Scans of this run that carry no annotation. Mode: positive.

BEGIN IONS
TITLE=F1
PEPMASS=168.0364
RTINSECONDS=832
73.092 8
82.028 22
109.003 14
125.083 45
126.092 10
150.062 19
151.012 100
151.085 16
152.099 7
168.037 50
END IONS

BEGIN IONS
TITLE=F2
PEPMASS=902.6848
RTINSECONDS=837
686.607 16
687.607 7
704.618 100
705.621 47
706.624 11
722.632 9
866.670 65
867.675 37
868.677 7
884.669 4
END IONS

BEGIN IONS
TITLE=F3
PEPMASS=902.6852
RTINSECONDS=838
686.609 14
687.614 8
704.618 100
705.621 45
706.623 9
722.624 8
740.646 5
866.671 59
867.673 33
868.682 7
END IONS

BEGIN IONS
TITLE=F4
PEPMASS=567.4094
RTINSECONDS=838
80.952 5
83.023 100
101.034 5
211.053 4
507.379 29
508.382 12
565.561 5
END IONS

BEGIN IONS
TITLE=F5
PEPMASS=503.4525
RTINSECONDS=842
168.039 10
191.177 11
201.166 7
243.120 12
407.365 11
425.377 20
441.296 100
441.365 8
441.373 7
442.299 63
END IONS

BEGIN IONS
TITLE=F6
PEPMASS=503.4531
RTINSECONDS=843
167.033 17
168.039 9
185.042 9
298.178 10
355.251 9
425.374 10
441.299 100
442.300 46
463.356 13
485.363 8
END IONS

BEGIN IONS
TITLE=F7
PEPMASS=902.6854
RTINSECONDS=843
686.609 16
687.613 7
704.620 100
705.624 41
706.624 8
722.639 9
866.670 59
867.672 33
868.678 9
END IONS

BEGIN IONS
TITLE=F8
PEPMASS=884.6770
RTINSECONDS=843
704.623 5
722.629 100
723.632 47
724.634 10
884.685 11
END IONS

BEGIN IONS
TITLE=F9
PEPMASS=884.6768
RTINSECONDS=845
704.618 8
722.628 100
723.630 50
724.638 11
884.681 8
END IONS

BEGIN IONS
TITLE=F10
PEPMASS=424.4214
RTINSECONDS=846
349.343 15
366.371 100
367.374 22
END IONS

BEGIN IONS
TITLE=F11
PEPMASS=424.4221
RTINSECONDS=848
81.073 5
229.194 5
247.203 11
259.203 8
349.343 12
366.371 100
367.374 15
END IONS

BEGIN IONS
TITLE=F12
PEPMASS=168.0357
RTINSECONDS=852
81.072 8
109.000 9
124.086 21
125.087 35
126.074 15
151.011 100
151.094 37
152.016 7
152.084 8
168.036 51
END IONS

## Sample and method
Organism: Euphorbia fiherenensis
Acquired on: Maxis II q-TOF
Study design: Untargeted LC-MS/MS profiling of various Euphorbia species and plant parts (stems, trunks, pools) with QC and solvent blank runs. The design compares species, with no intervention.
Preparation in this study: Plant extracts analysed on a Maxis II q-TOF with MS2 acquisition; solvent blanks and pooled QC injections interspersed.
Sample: material: trunk
Project: Various plant parts
Tags: Euphorbia, LC-MS
